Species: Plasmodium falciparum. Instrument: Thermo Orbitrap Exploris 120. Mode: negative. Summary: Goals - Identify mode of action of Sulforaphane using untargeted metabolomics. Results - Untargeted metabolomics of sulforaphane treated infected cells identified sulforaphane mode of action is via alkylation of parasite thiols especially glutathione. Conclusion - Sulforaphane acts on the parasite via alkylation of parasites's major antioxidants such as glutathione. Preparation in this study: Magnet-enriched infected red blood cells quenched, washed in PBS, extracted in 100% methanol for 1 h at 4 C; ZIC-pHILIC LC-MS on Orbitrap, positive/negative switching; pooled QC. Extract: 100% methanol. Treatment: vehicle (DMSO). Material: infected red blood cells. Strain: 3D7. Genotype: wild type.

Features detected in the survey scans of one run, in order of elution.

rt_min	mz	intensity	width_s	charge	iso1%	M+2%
11.41	411.091	1.3e5	11	-	-	-
11.41	171.011	1.3e5	7	-	-	-
11.41	198.077	1.2e5	25	-	-	-
11.41	210.932	1.1e5	9	-	-	-
11.41	359.055	1.0e5	8	-	-	-
11.41	402.987	9.8e4	8	-	-	-
11.41	517.100	6.9e4	5	-	-	-
11.41	251.096	6.7e4	6	-	-	-
11.42	119.035	3.9e5	25	-	-	-
11.42	212.962	3.7e5	11	-	-	-
11.42	178.051	3.2e5	27	-	-	-
11.42	478.090	3.1e5	10	-	-	-
11.42	290.044	2.5e5	13	-	-	-
11.42	173.082	2.3e5	20	-	-	-
11.42	208.935	2.2e5	14	-	-	-
11.42	317.076	2.1e5	7	-	-	-
11.42	157.051	2.1e5	28	-	-	-
11.42	506.047	1.8e5	7	-	-	-
11.42	238.128	1.2e5	22	-	-	-
11.42	159.030	1.2e5	35	-	-	-
11.42	303.049	9.9e4	6	-	-	-
11.42	299.259	9.6e4	27	-	-	-
11.42	449.198	9.4e4	7	-	-	-
11.42	329.249	9.1e4	39	-	-	-
11.42	270.216	8.6e4	58	-	-	-
11.42	215.092	8.4e4	23	-	-	-
11.42	487.261	8.3e4	19	-	-	-
11.42	463.214	8.3e4	8	-	-	-
11.42	362.023	8.2e4	5	-	-	-
11.42	956.693	7.6e4	16	-	-	-
11.42	863.566	7.1e4	28	-	-	-
11.42	270.252	7.1e4	25	-	-	-
11.42	112.999	6.8e4	18	-	-	-
11.42	823.557	6.3e4	5	-	-	-
11.44	324.052	6.1e5	26	-	-	-
11.44	179.842	5.0e5	6	-	-	-
11.44	351.070	4.6e5	10	-	-	-
11.44	75.009	4.4e5	35	-	-	-
11.44	325.125	4.1e5	10	-	-	-
11.44	194.906	4.0e5	6	-	-	-
11.44	177.845	3.8e5	5	-	-	-
11.44	171.832	3.5e5	15	-	-	-
11.44	203.799	3.3e5	7	-	-	-
11.44	587.232	2.6e5	5	-	-	-
11.44	158.847	2.6e5	11	-	-	-
11.44	238.108	2.5e5	43	-	-	-
11.44	358.036	2.5e5	10	-	-	-
11.44	470.083	2.2e5	6	-	-	-
11.44	228.965	2.1e5	9	-	-	-
11.44	313.081	2.1e5	10	1	35	-
11.44	88.004	1.7e5	21	-	-	-
11.44	365.002	1.5e5	7	-	-	-
11.44	222.968	1.5e5	21	-	-	-
11.44	939.642	1.4e5	13	-	-	-
11.44	98.025	1.4e5	45	-	-	-
11.44	185.082	1.4e5	41	-	-	-
11.44	201.113	1.4e5	15	-	-	-
11.44	157.087	1.1e5	66	-	-	-
11.44	230.962	9.5e4	6	-	-	-
11.44	185.046	9.3e4	9	-	-	-
11.44	221.067	9.2e4	10	-	-	-
11.44	162.982	9.0e4	18	-	-	-
11.44	584.232	8.3e4	9	-	-	-
11.44	149.045	7.1e4	37	-	-	-
11.45	491.309	5.6e5	34	-	-	-
11.45	422.215	3.5e5	25	-	-	-
11.45	203.020	2.6e5	11	-	-	-
11.45	170.997	2.5e5	25	-	-	-
11.45	127.051	2.1e5	13	-	-	-
11.45	115.040	2.1e5	66	-	-	-
11.45	292.203	1.8e5	26	-	-	-
11.45	248.023	1.8e5	15	-	-	-
11.45	129.056	1.7e5	45	-	-	-
11.45	181.038	1.5e5	8	-	-	-
11.45	941.642	7.6e4	9	-	-	-
11.47	304.044	5.7e5	8	-	-	-
11.47	187.098	4.4e5	25	-	-	-
11.47	495.042	4.4e5	7	-	-	-
11.47	136.863	2.9e5	7	-	-	-
11.47	177.040	2.6e5	28	-	-	-
11.47	142.051	2.4e5	14	-	-	-
11.47	415.112	2.4e5	9	-	-	-
11.47	132.027	1.9e5	5	-	-	-
11.47	159.066	1.7e5	21	-	-	-
11.47	170.082	1.6e5	35	-	-	-
11.47	248.054	1.5e5	28	-	-	-
11.47	90.028	1.5e5	34	-	-	-
11.47	221.082	1.5e5	30	-	-	-
11.47	339.057	1.4e5	6	-	-	-
11.47	96.968	1.1e5	9	-	-	-
11.47	269.089	9.4e4	15	-	-	-
11.47	215.129	8.4e4	6	-	-	-
11.47	473.239	8.3e4	10	-	-	-
11.47	212.093	6.6e4	7	-	-	-
11.48	116.035	2.0e5	25	-	-	-
11.48	217.023	1.3e5	7	-	-	-
11.48	205.017	1.2e5	8	-	-	-
11.48	82.954	1.2e5	14	-	-	-
11.48	201.077	9.6e4	33	-	-	-
11.48	158.082	9.4e4	22	-	-	-
11.48	376.969	8.9e4	15	-	-	-
11.48	189.077	7.9e4	14	-	-	-
11.48	199.109	7.8e4	9	-	-	-
11.50	215.040	3.3e5	17	-	-	-
11.50	487.329	2.8e5	15	-	-	-
11.50	187.061	1.7e5	23	-	-	-
11.50	377.086	1.7e5	13	-	-	-
11.50	173.829	1.5e5	23	-	-	-
11.50	326.026	1.4e5	10	-	-	-
11.50	215.056	1.1e5	25	-	-	-
11.50	174.829	1.0e5	16	-	-	-
11.50	382.011	8.3e4	14	-	-	-
11.50	130.957	8.0e4	7	-	-	-
11.50	229.072	7.7e4	35	-	-	-
11.50	325.056	7.1e4	7	-	-	-
11.50	301.057	6.4e4	9	-	-	-
11.51	87.009	5.9e5	37	-	-	-
11.51	179.056	5.0e5	34	-	-	-
11.51	115.004	3.8e5	14	-	-	-
11.51	217.083	3.5e5	11	-	-	-
11.51	628.056	2.1e5	11	-	-	-
11.51	433.052	1.0e5	8	-	-	-
11.51	299.202	1.0e5	54	-	-	-
11.51	293.010	1.0e5	31	-	-	-
11.51	647.065	7.5e4	5	-	-	-
11.51	610.114	6.9e4	8	-	-	-
11.51	294.083	6.7e4	8	-	-	-
11.53	304.061	2.6e5	18	-	-	-
11.53	172.830	2.0e5	15	-	-	-
11.53	114.020	1.8e5	20	-	-	-
11.53	380.014	1.5e5	14	-	-	-
11.53	164.035	1.4e5	27	-	-	-
11.53	99.009	1.4e5	21	-	-	-
11.53	380.987	1.3e5	11	-	-	-
11.53	122.025	1.2e5	35	-	-	-
11.53	191.986	1.2e5	11	-	-	-
11.53	307.166	1.0e5	34	-	-	-
11.53	245.103	9.9e4	16	-	-	-
11.53	213.077	9.7e4	25	-	-	-
11.53	300.081	9.5e4	12	-	-	-
11.54	134.865	6.1e5	37	-	-	-
11.54	161.045	4.9e5	43	-	-	-
11.54	170.833	4.1e5	17	-	-	-
11.54	92.928	2.8e5	14	-	-	-
11.54	105.019	2.4e5	19	-	-	-
11.54	312.094	2.1e5	13	-	-	-
11.54	94.925	2.0e5	15	-	-	-
11.54	372.115	1.6e5	11	-	-	-
11.54	955.689	1.5e5	23	-	-	-
11.54	247.039	1.5e5	7	-	-	-
11.54	133.027	1.4e5	7	-	-	-
11.54	102.020	1.2e5	16	-	-	-
11.54	339.179	1.1e5	12	-	-	-
11.54	585.074	9.8e4	8	-	-	-
11.54	311.223	9.5e4	16	-	-	-
11.54	172.832	6.4e4	13	-	-	-
11.54	300.069	6.4e4	8	-	-	-
11.56	193.035	6.0e5	16	-	-	-
11.56	810.535	4.8e5	11	-	-	-
11.56	191.020	3.9e5	33	-	-	-
11.56	113.024	3.7e5	17	-	-	-
11.56	189.040	3.1e5	26	-	-	-
11.56	168.836	2.5e5	17	-	-	-
11.56	401.006	1.3e5	14	-	-	-
11.56	390.071	1.3e5	11	-	-	-
11.56	518.272	1.3e5	13	-	-	-
11.56	456.067	1.2e5	9	-	-	-
11.56	149.009	1.2e5	19	-	-	-
11.56	199.098	1.1e5	13	-	-	-
11.56	181.018	8.9e4	14	-	-	-
11.56	485.279	7.9e4	6	-	-	-
11.56	129.092	7.2e4	33	-	-	-
11.57	339.015	5.1e5	8	-	-	-
11.57	189.989	3.2e5	12	-	-	-
11.57	457.248	2.1e5	22	-	-	-
11.57	548.124	1.2e5	10	-	-	-
11.57	85.029	1.2e5	10	-	-	-
11.57	328.059	1.0e5	36	-	-	-
11.57	211.971	9.9e4	7	-	-	-
11.57	414.042	8.1e4	9	-	-	-
11.57	474.147	7.3e4	13	-	-	-
11.57	217.072	7.3e4	7	-	-	-
11.59	287.050	4.8e5	10	-	-	-
11.59	143.035	2.9e5	34	-	-	-
11.59	318.997	2.0e5	8	-	-	-
11.59	416.058	1.5e5	9	-	-	-
11.59	471.263	1.5e5	10	-	-	-
11.59	477.075	1.3e5	11	-	-	-
11.59	144.067	1.3e5	33	-	-	-
11.59	96.009	1.1e5	56	-	-	-
11.59	305.249	1.0e5	66	-	-	-
11.59	241.181	8.0e4	21	-	-	-
11.59	91.030	6.9e4	16	-	-	-
11.59	343.118	6.7e4	11	-	-	-
11.59	187.025	6.3e4	15	-	-	-
11.60	214.036	4.6e5	9	-	-	-
11.60	71.014	3.2e5	18	-	-	-
11.60	419.116	2.7e5	12	-	-	-
11.60	811.538	2.2e5	12	-	-	-
11.60	337.000	1.8e5	10	-	-	-
11.60	171.066	1.4e5	35	-	-	-
11.60	320.994	7.0e4	9	-	-	-
11.60	209.013	6.8e4	9	-	-	-
11.60	357.104	6.8e4	6	-	-	-
11.60	318.979	6.6e4	5	-	-	-
11.60	126.056	6.4e4	31	-	-	-
11.62	274.104	2.8e5	14	-	-	-
11.62	132.034	2.3e5	7	-	-	-
11.62	309.171	1.1e5	36	-	-	-
11.62	535.290	1.0e5	24	-	-	-
11.62	634.126	1.0e5	9	-	-	-
11.62	521.068	9.9e4	7	-	-	-
11.62	758.555	9.8e4	32	-	-	-
11.62	321.130	9.6e4	14	-	-	-
11.62	316.981	8.1e4	7	-	-	-
11.62	523.084	7.9e4	5	-	-	-
11.63	166.054	4.9e5	15	-	-	-
11.63	258.038	2.4e5	12	-	-	-
11.63	202.036	2.1e5	9	-	-	-
11.63	255.072	1.1e5	11	-	-	-
11.63	259.057	7.9e4	7	-	-	-
11.63	541.143	7.3e4	10	-	-	-
11.65	278.981	6.0e5	5	-	-	-
11.65	179.842	4.6e5	4	-	-	-
11.65	177.845	4.0e5	4	-	-	-
11.65	589.228	3.0e5	9	-	-	-
11.65	132.900	2.9e5	4	-	-	-
11.65	259.816	2.6e5	5	-	-	-
11.65	295.228	2.2e5	60	1	19	-
11.65	185.118	1.2e5	52	-	-	-
11.65	311.296	9.7e4	43	-	-	-
11.66	189.005	1.2e5	6	-	-	-
11.66	101.061	9.2e4	49	-	-	-
11.66	183.103	6.4e4	52	-	-	-
11.68	384.102	1.2e5	9	-	-	-
11.68	286.066	1.0e5	7	-	-	-
11.68	287.042	9.3e4	8	-	-	-
11.68	357.141	8.6e4	25	-	-	-
11.68	154.012	7.5e4	6	-	-	-
11.69	102.056	6.5e5	15	-	-	-
11.69	241.089	1.7e5	11	-	-	-
11.69	505.166	1.3e5	13	-	-	-
11.69	577.130	7.1e4	8	-	-	-
11.69	93.021	6.9e4	10	-	-	-
11.69	112.052	6.5e4	11	-	-	-
11.71	214.049	4.3e5	11	-	-	-
11.71	229.089	1.2e5	11	-	-	-
11.71	287.082	1.1e5	19	-	-	-
11.71	91.040	1.1e5	73	-	-	-
11.71	285.271	1.0e5	40	-	-	-
11.71	399.081	8.2e4	9	-	-	-
11.71	199.134	7.9e4	90	-	-	-
11.72	116.929	4.1e5	4	-	-	-
11.72	311.110	3.4e5	7	1	16	-
11.72	195.906	1.7e5	5	-	-	-
11.72	418.132	1.3e5	9	-	-	-
11.72	213.186	8.7e4	25	-	-	-
11.72	539.104	7.3e4	9	-	-	-
11.74	113.036	2.6e5	13	-	-	-
11.74	168.991	2.5e5	14	-	-	-
11.74	516.169	1.4e5	11	-	-	-
11.74	246.146	6.5e4	10	-	-	-
11.74	255.224	6.3e4	32	-	-	-
11.75	166.054	6.7e5	31	-	-	-
11.75	185.093	3.6e5	13	-	-	-
11.75	383.118	1.7e5	8	-	-	-
11.75	285.082	1.6e5	8	-	-	-
11.75	230.080	1.5e5	12	-	-	-
11.75	153.028	1.4e5	10	-	-	-
11.75	334.126	1.4e5	14	-	-	-
11.75	547.317	1.2e5	21	-	-	-
11.75	809.551	1.1e5	10	-	-	-
11.75	369.022	1.1e5	11	-	-	-
11.75	84.009	1.1e5	18	-	-	-
11.75	288.075	9.9e4	16	-	-	-
11.75	440.114	8.3e4	9	-	-	-
11.75	267.233	8.0e4	35	-	-	-
11.77	307.115	2.9e5	12	-	-	-
11.77	76.970	2.4e5	34	-	-	-
11.77	907.588	2.4e5	10	1	58	17
11.77	583.383	2.1e5	10	1	32	-
11.77	481.155	1.1e5	9	-	-	-
11.77	405.100	8.2e4	8	-	-	-
11.79	743.537	4.7e5	23	-	-	-
11.79	73.029	2.5e5	45	-	-	-
11.79	617.356	1.1e5	15	-	-	-
11.79	441.124	1.0e5	6	-	-	-
11.79	632.173	7.8e4	33	1	54	-
11.79	258.992	6.3e4	13	-	-	-
11.80	729.521	6.8e5	35	1	45	-
11.80	171.041	6.3e5	11	1	9	-
11.80	251.065	4.1e5	10	1	10	-
11.80	189.052	2.5e5	10	-	-	-
11.80	290.099	1.6e5	10	-	-	-
11.80	548.312	1.6e5	12	1	33	-
11.80	193.021	1.2e5	9	-	-	-
11.80	294.047	1.2e5	9	-	-	-
11.80	229.073	7.7e4	14	-	-	-
11.80	235.121	6.8e4	34	-	-	-
11.82	291.057	1.2e5	11	-	-	-
11.82	257.240	1.1e5	28	-	-	-
11.82	229.077	1.1e5	10	-	-	-
11.83	233.078	4.0e5	17	-	-	-
11.83	211.034	2.0e5	13	-	-	-
11.83	414.066	1.0e5	8	-	-	-
11.83	305.011	7.2e4	11	-	-	-
11.83	316.029	6.7e4	6	-	-	-
11.85	599.366	3.1e5	9	1	34	-
11.85	744.539	2.1e5	23	1	24	-
11.85	392.084	1.7e5	9	-	-	-
11.85	103.040	9.0e4	20	-	-	-
11.85	233.015	8.0e4	10	-	-	-
11.85	374.035	7.9e4	8	-	-	-
11.85	283.256	7.4e4	14	-	-	-
11.85	330.071	7.2e4	9	-	-	-
11.85	731.527	6.9e4	24	-	-	-
11.86	802.512	1.9e5	13	1	41	-
11.86	260.089	1.3e5	15	-	-	-
11.86	281.031	1.3e5	8	-	-	-
11.86	409.087	1.2e5	14	-	-	-
11.86	352.053	1.2e5	9	-	-	-
11.88	576.344	6.6e5	12	1	33	-
11.88	195.906	1.8e5	6	-	-	-
11.88	592.348	1.4e5	11	1	25	-
11.88	143.916	9.0e4	10	-	-	-
11.88	93.034	8.9e4	42	-	-	-
11.88	371.066	6.5e4	26	-	-	-
11.89	303.013	2.5e5	10	-	-	-
11.89	124.007	1.0e5	16	-	-	-
11.89	93.001	8.1e4	24	-	-	-
11.89	471.061	7.0e4	9	-	-	-
11.89	91.030	6.9e4	54	-	-	-
11.91	757.552	1.8e5	18	-	-	-
11.91	178.815	1.3e5	27	-	-	-
11.91	96.977	9.9e4	35	-	-	-
11.91	818.517	9.5e4	10	-	-	-
11.91	466.014	8.2e4	8	-	-	-
11.91	745.513	7.6e4	17	1	62	-
11.91	281.953	7.0e4	10	-	-	-
11.92	346.977	1.4e5	10	-	-	-
11.92	176.817	1.0e5	25	-	-	-
11.92	324.995	7.6e4	8	-	-	-
11.92	474.184	7.5e4	14	-	-	-
11.92	473.189	6.8e4	14	-	-	-
11.94	229.012	4.1e5	13	-	-	-
11.94	322.045	3.2e5	11	1	13	-
11.94	795.433	2.0e5	4	-	-	-
11.94	161.994	1.6e5	13	-	-	-
11.94	282.157	1.5e5	15	-	-	-
11.94	647.242	7.0e4	7	-	-	-
11.95	540.206	1.7e5	14	-	-	-
11.95	305.087	1.5e5	16	-	-	-
11.95	158.025	1.0e5	11	-	-	-
11.95	761.428	9.7e4	15	-	-	-
11.95	386.969	9.5e4	7	-	-	-
11.97	267.958	3.6e5	11	-	-	-
11.97	201.986	2.8e5	12	-	-	-
11.97	339.039	2.3e5	11	-	-	-
11.97	592.321	9.9e4	11	1	34	-
11.97	479.886	8.2e4	8	-	-	-
11.98	307.951	2.1e5	11	-	-	-
11.98	361.021	1.1e5	7	-	-	-
11.98	373.922	1.0e5	12	-	-	-
11.98	169.098	9.0e4	27	-	-	-
11.98	171.848	7.6e4	22	-	-	-
11.98	401.014	7.3e4	7	-	-	-
12.00	174.088	1.7e5	11	-	-	-
12.00	294.904	1.7e5	7	-	-	-
12.00	162.960	1.6e5	10	-	-	-
12.00	307.085	1.5e5	15	-	-	-
12.00	237.091	1.1e5	11	-	-	-
12.00	206.950	9.8e4	9	-	-	-
12.00	413.915	9.8e4	7	-	-	-
12.01	678.501	7.3e5	16	1	21	5
12.01	74.025	6.5e5	12	-	-	-
12.01	228.932	6.1e5	7	-	-	-
12.01	116.929	4.7e5	5	-	-	-
12.01	334.896	2.5e5	6	-	-	-
12.01	172.958	2.4e5	10	-	-	-
12.01	188.939	2.3e5	8	-	-	-
12.01	166.984	2.2e5	25	-	-	-
12.01	308.061	2.0e5	22	-	-	-
12.01	400.868	1.8e5	5	-	-	-
12.01	392.043	1.2e5	7	-	-	-
12.01	268.924	1.1e5	7	-	-	-
12.01	312.914	9.7e4	6	-	-	-
12.01	75.278	7.8e4	12	-	-	-
12.01	337.946	7.2e4	5	-	-	-
12.01	466.986	7.2e4	6	-	-	-
12.01	318.061	6.6e4	11	-	-	-
12.03	556.372	6.6e5	5	1	33	-
12.03	387.117	3.0e5	14	1	16	-
12.03	103.004	2.8e5	26	-	-	-
12.03	782.540	2.0e5	5	1	41	-
12.03	399.250	1.2e5	20	-	-	-
12.03	134.047	1.1e5	10	-	-	-
12.03	278.000	1.0e5	5	-	-	-
12.03	498.007	7.0e4	6	-	-	-
12.04	231.060	2.8e5	5	-	-	-
12.04	500.236	1.7e5	11	-	-	-
